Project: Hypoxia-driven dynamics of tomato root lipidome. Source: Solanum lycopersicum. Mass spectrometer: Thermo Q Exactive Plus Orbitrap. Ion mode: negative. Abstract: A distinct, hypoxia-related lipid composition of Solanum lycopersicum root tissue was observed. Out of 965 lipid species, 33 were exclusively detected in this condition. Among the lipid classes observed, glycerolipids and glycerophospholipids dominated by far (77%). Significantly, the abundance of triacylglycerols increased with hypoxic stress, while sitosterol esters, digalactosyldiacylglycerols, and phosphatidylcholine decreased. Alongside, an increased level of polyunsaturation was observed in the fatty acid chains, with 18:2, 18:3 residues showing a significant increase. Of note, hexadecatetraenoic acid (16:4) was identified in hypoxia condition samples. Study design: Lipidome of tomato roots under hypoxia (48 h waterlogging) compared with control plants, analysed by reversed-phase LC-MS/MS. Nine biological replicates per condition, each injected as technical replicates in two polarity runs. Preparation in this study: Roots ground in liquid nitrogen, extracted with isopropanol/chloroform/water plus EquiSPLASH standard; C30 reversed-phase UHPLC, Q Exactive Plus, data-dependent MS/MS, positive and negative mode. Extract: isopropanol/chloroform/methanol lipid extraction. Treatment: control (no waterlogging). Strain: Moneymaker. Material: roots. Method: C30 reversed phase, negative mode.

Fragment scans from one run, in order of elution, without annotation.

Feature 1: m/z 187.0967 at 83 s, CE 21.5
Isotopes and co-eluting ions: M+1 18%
strong (>30%): 187.0966 125.0960 70.0054 113.9250
medium (5-30%): 99.9245 70.0012 142.9275 97.9297 98.9375 115.9192 70.0083

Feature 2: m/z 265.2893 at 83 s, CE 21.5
strong (>30%): 96.9583

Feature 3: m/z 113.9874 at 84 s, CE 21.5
strong (>30%): 68.9941 69.9976 97.9297
medium (5-30%): 113.9876 53.8990 105.8966

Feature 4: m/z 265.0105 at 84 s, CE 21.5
strong (>30%): 96.9583

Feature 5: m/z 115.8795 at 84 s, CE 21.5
strong (>30%): 99.9242
medium (5-30%): 115.8787

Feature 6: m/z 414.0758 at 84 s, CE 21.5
strong (>30%): 265.1476
medium (5-30%): 266.1509 370.0846
weak (<5%): 144.9800 361.6649

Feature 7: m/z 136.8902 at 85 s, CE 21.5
strong (>30%): 136.8904
weak (<5%): 93.0329 93.0444 84.0680

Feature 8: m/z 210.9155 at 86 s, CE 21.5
strong (>30%): 210.9156 70.2675 116.9284
medium (5-30%): 70.2634 64.6195 162.7625 171.7325 64.6844 150.3791 50.7163 138.4584 66.3628

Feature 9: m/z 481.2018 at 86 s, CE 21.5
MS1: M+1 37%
strong (>30%): 481.2017
medium (5-30%): 297.1144
weak (<5%): 84.0537 78.0634

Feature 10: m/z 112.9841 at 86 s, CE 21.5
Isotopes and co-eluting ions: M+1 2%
strong (>30%): 68.9942
medium (5-30%): 112.9841
weak (<5%): 69.3662

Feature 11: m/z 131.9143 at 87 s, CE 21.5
strong (>30%): 115.9192
medium (5-30%): 99.9242 100.9319

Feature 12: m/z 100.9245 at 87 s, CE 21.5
strong (>30%): 100.9245
weak (<5%): 83.9292

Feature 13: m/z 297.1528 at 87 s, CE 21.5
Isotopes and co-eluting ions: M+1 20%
strong (>30%): 297.1528
weak (<5%): 201.8585 291.8587

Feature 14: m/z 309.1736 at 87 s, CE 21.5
strong (>30%): 309.1738
medium (5-30%): 291.1953 171.1020 121.1008
weak (<5%): 209.1176 137.0958 155.1456 249.7927 54.0155

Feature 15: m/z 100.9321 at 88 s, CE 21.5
strong (>30%): 100.9321
weak (<5%): 70.0451 83.9292

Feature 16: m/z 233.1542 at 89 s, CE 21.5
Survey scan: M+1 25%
strong (>30%): 233.1543
weak (<5%): 83.0487 228.7694

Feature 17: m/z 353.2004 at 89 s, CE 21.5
strong (>30%): 353.2004
medium (5-30%): 69.8733
weak (<5%): 97.2665 207.1511 150.1666 51.8045 188.3488 63.6206

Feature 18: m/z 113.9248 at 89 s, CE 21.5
strong (>30%): 113.9248
medium (5-30%): 68.9942 69.9976 97.9298

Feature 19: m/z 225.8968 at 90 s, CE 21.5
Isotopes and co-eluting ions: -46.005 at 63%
strong (>30%): 131.0006 99.9238 71.9421 109.1164

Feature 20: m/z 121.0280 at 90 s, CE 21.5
strong (>30%): 121.0281 69.5098
weak (<5%): 69.2763 97.2691 66.1459

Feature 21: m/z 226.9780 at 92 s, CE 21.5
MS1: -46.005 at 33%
strong (>30%): 112.9841
medium (5-30%): 68.9941 122.0875 158.9755

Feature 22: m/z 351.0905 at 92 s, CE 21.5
strong (>30%): 131.9143 99.9242
medium (5-30%): 70.9225 351.0904 70.9266
weak (<5%): 115.9192

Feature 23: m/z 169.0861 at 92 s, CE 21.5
strong (>30%): 125.0957 169.0857
medium (5-30%): 71.0486

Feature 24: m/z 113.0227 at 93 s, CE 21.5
strong (>30%): 68.9942

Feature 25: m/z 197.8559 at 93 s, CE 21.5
strong (>30%): 197.8558
medium (5-30%): 70.8579 70.8538
weak (<5%): 138.4078 52.1649 53.5960 157.3418 175.6266

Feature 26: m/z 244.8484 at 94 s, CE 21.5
strong (>30%): 200.8581
medium (5-30%): 99.9242
weak (<5%): 180.9885

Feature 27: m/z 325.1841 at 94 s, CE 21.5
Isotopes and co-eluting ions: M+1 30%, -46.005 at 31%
strong (>30%): 325.1840
weak (<5%): 126.1271 81.1018 98.0500 165.9538 161.8643 284.2807

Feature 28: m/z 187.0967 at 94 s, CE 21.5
strong (>30%): 187.0967 125.0959 113.9247
medium (5-30%): 99.9240 97.9295 142.9279 98.9374 126.0992 159.8929 115.9193

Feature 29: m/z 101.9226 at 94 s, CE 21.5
strong (>30%): 99.9243 101.9225

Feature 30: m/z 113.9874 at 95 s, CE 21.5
strong (>30%): 69.0789 68.9941 97.9298 69.9976
medium (5-30%): 113.9877

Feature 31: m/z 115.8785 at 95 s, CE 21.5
strong (>30%): 99.9242
medium (5-30%): 115.8765

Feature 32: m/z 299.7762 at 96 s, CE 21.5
strong (>30%): 299.7762
medium (5-30%): 70.8659 199.8506
weak (<5%): 56.4202 130.6542

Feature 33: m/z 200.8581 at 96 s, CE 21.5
strong (>30%): 200.8584
medium (5-30%): 99.9242
weak (<5%): 70.5359

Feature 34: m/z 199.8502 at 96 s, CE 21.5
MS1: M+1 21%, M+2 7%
strong (>30%): 199.8501
weak (<5%): 99.9242

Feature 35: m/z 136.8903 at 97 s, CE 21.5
strong (>30%): 136.8904
weak (<5%): 93.0331 110.9921

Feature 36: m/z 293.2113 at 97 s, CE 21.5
strong (>30%): 96.9593

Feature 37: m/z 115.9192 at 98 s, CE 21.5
strong (>30%): 115.9193
medium (5-30%): 99.9242

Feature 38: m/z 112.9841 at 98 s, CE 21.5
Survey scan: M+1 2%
strong (>30%): 68.9942
medium (5-30%): 112.9841

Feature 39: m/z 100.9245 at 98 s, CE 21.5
strong (>30%): 100.9321 99.9243 100.9245
weak (<5%): 100.8980 100.9636

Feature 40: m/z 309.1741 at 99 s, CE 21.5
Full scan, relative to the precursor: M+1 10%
strong (>30%): 309.1741
weak (<5%): 291.1964 265.2179 56.0862

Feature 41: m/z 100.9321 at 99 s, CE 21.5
strong (>30%): 100.9321
weak (<5%): 70.0475 70.0433

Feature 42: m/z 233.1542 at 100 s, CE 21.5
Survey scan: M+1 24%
strong (>30%): 233.1543
weak (<5%): 188.9408 192.9570 142.1046 174.1903 75.0711 77.1085

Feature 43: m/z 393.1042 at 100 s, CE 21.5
strong (>30%): 180.8895 393.1019
medium (5-30%): 116.9271 313.1483
weak (<5%): 199.8507 236.8535

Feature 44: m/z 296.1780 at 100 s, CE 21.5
strong (>30%): 296.1790
medium (5-30%): 200.8578
weak (<5%): 202.8568 250.1794 201.8591 251.1435 276.7681

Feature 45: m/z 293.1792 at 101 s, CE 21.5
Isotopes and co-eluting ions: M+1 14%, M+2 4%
strong (>30%): 293.1791
weak (<5%): 96.9580

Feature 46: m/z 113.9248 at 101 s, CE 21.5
strong (>30%): 113.9248
medium (5-30%): 68.9942 69.9976 97.9298
weak (<5%): 50.0389 58.0344

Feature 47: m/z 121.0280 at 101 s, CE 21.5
strong (>30%): 121.0281
medium (5-30%): 70.8548
weak (<5%): 83.3895 77.4095 94.0298

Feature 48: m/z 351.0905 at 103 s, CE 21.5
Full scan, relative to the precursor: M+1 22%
strong (>30%): 131.9142 99.9242
weak (<5%): 351.0890

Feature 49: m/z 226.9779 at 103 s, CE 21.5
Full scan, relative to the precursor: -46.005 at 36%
strong (>30%): 112.9841
medium (5-30%): 68.9941 197.8560
weak (<5%): 114.0138 68.9065

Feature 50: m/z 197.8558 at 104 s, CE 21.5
strong (>30%): 197.8557
medium (5-30%): 70.8586 70.8543
weak (<5%): 104.2836 147.5648 72.4100 115.8065 95.3856

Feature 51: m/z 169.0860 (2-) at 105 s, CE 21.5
strong (>30%): 125.0959 70.8569 169.0861
medium (5-30%): 65.3879
